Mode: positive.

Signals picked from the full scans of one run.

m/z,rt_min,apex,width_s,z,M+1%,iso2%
128.953,0.09,4.3e1,8,-,-,-
130.016,0.13,1.0e1,5,-,-,-
182.974,0.16,1.3e1,6,-,-,-
158.007,0.18,2.2e1,6,-,-,-
135.952,0.22,1.3e1,8,-,-,-
118.946,0.29,1.3e1,13,-,-,-
139.969,0.29,9.1e0,8,-,-,-
107.954,0.30,1.1e1,4,-,-,-
158.010,0.30,2.0e1,4,-,-,-
258.889,0.33,1.5e1,6,-,-,-
142.967,0.33,1.2e1,5,-,-,-
130.013,0.33,1.1e1,5,-,-,-
149.961,0.34,1.1e1,4,-,-,-
159.975,0.35,1.1e1,5,-,-,-
135.950,0.36,1.3e1,8,-,-,-
117.941,0.38,2.8e1,14,-,-,-
241.898,0.40,1.0e1,2,-,-,-
139.028,0.41,9.1e0,4,-,-,-
128.958,0.41,3.3e1,5,-,-,-
112.963,0.45,1.2e1,6,-,-,-
114.971,0.45,1.1e1,4,-,-,-
159.967,0.47,1.2e1,4,-,-,-
139.965,0.47,1.2e1,11,-,-,-
117.941,0.49,2.0e1,5,-,-,-
135.951,0.50,1.6e1,9,-,-,-
111.035,0.52,9.0e0,4,-,-,-
143.964,0.54,2.2e1,10,-,-,-
107.952,0.54,1.2e1,4,-,-,-
186.964,0.56,2.7e1,12,-,-,-
118.944,0.56,1.0e1,5,-,-,-
114.976,0.57,1.2e1,4,-,-,-
135.956,0.58,9.6e0,3,-,-,-
111.030,0.60,1.0e1,5,-,-,-
143.961,0.63,1.4e1,6,-,-,-
145.936,0.63,2.8e1,8,-,-,-
117.939,0.64,2.0e1,5,-,-,-
135.947,0.64,9.1e0,3,-,-,-
107.956,0.65,1.1e1,7,-,-,-
146.171,0.68,4.1e1,5,-,-,-
100.026,0.70,5.1e1,5,-,-,-
613.890,0.70,4.5e1,2,-,-,-
133.001,0.70,3.5e1,4,-,-,-
129.028,0.70,3.2e1,4,-,-,-
298.948,0.70,3.1e1,3,-,-,-
583.904,0.70,3.0e1,2,-,-,-
726.871,0.70,2.9e1,2,-,-,-
242.007,0.70,2.9e1,3,-,-,-
868.849,0.70,2.8e1,2,-,-,-
272.947,0.70,2.8e1,4,-,-,-
585.901,0.70,2.2e1,3,-,-,-
452.907,0.71,4.7e1,3,-,-,-
444.837,0.71,4.3e1,4,-,-,-
611.904,0.71,4.2e1,3,-,-,-
754.865,0.71,3.5e1,2,-,-,-
123.046,0.71,3.3e1,4,-,-,-
115.993,0.71,2.9e1,4,-,-,-
130.023,0.71,2.7e1,4,-,-,-
368.885,0.71,2.4e1,3,-,-,-
869.838,0.71,2.2e1,2,-,-,-
557.867,0.71,2.1e1,3,-,-,-
443.877,0.71,2.0e1,4,-,-,-
156.021,0.71,1.8e1,2,-,-,-
842.856,0.71,1.7e1,4,-,-,-
841.850,0.71,1.6e1,3,-,-,-
786.830,0.71,1.3e1,3,-,-,-
112.971,0.72,4.4e1,4,-,-,-
301.906,0.72,2.8e1,3,-,-,-
149.961,0.72,2.1e1,3,-,-,-
484.858,0.72,1.1e1,3,-,-,-
105.008,0.73,3.4e1,4,-,-,-
226.907,0.73,1.2e1,4,-,-,-
105.966,0.73,1.1e1,3,-,-,-
102.058,0.76,2.5e1,2,-,-,-
998.535,0.77,4.4e1,2,-,-,-
1041.513,0.78,4.9e1,2,-,-,-
1034.527,0.78,4.3e1,2,-,-,-
923.555,0.79,4.5e1,2,-,-,-
299.000,0.83,3.7e1,3,-,-,-
120.068,0.85,5.0e1,3,-,-,-
131.058,0.85,4.6e1,4,-,-,-
291.140,0.85,2.5e1,3,-,-,-
483.954,0.85,2.7e1,4,-,-,-
510.795,0.85,1.6e1,5,-,-,-
320.968,0.86,2.6e1,4,-,-,-
262.105,0.87,4.5e1,4,-,-,-
252.978,0.88,1.3e1,4,-,-,-
348.777,0.89,2.5e1,3,-,-,-
265.022,0.92,4.1e1,7,-,-,-
477.174,0.93,3.6e1,4,-,-,-
106.053,0.93,2.9e1,5,-,-,-
462.188,0.94,4.8e1,3,-,-,-
1225.380,0.94,4.1e1,2,-,-,-
1580.012,0.94,2.8e1,3,-,-,-
1209.380,0.95,4.7e1,2,-,-,-
112.053,0.95,3.2e1,2,-,-,-
726.208,0.95,1.7e1,2,-,-,-
152.061,0.96,5.0e1,3,-,-,-
136.065,0.96,4.2e1,2,-,-,-
1578.979,0.96,4.1e1,3,-,-,-
679.209,0.96,3.5e1,3,2,46,-
